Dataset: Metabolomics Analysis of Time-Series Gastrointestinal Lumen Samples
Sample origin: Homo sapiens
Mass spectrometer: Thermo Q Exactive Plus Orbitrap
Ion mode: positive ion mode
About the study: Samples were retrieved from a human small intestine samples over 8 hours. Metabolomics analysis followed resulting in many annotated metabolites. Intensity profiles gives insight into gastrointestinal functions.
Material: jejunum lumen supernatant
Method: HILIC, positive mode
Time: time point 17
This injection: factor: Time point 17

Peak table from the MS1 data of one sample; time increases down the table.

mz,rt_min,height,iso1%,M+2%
224.1136,7.39,4.1e5,-,-
246.0955,7.40,7.5e5,10,-
281.1503,7.40,3.9e5,-,-
62.0604,7.41,2.3e6,-,-
510.3298,7.41,2.4e5,30,-
129.1217,7.41,2.2e6,6,-
112.0953,7.41,4.5e5,-,-
214.1504,7.41,3.6e5,-,-
74.1089,7.41,3.0e5,-,-
115.1233,7.42,1.7e6,-,-
480.2828,7.42,4.7e5,20,-
288.1926,7.43,5.3e5,-,-
74.0941,7.43,3.3e5,-,-
88.0759,7.45,2.2e6,-,-
118.0654,7.45,1.9e6,-,-
214.0302,7.45,3.6e5,-,-
383.2299,7.46,1.9e6,21,-
143.1547,7.46,5.5e5,-,-
74.0942,7.46,4.0e5,-,-
553.3360,7.46,2.5e5,30,-
77.0387,7.47,1.2e6,-,-
260.1519,7.47,2.3e5,-,-
88.0759,7.48,2.1e6,-,-
214.1023,7.48,8.1e5,-,-
214.1475,7.48,4.5e5,-,-
115.1233,7.50,1.8e6,-,-
116.1073,7.50,1.1e6,-,-
417.2143,7.50,7.9e5,26,-
72.0810,7.50,7.8e5,-,-
88.1123,7.50,7.0e5,-,-
217.1551,7.50,5.3e5,7,-
87.0919,7.50,3.0e5,-,-
226.9518,7.50,2.1e5,-,-
90.9769,7.50,3.2e5,-,-
282.1204,7.51,2.3e5,-,-
88.1123,7.53,6.7e5,-,-
194.0228,7.53,2.5e5,-,-
276.1351,7.53,2.9e5,-,-
200.9888,7.54,1.4e6,7,-
222.0978,7.54,1.0e6,-,-
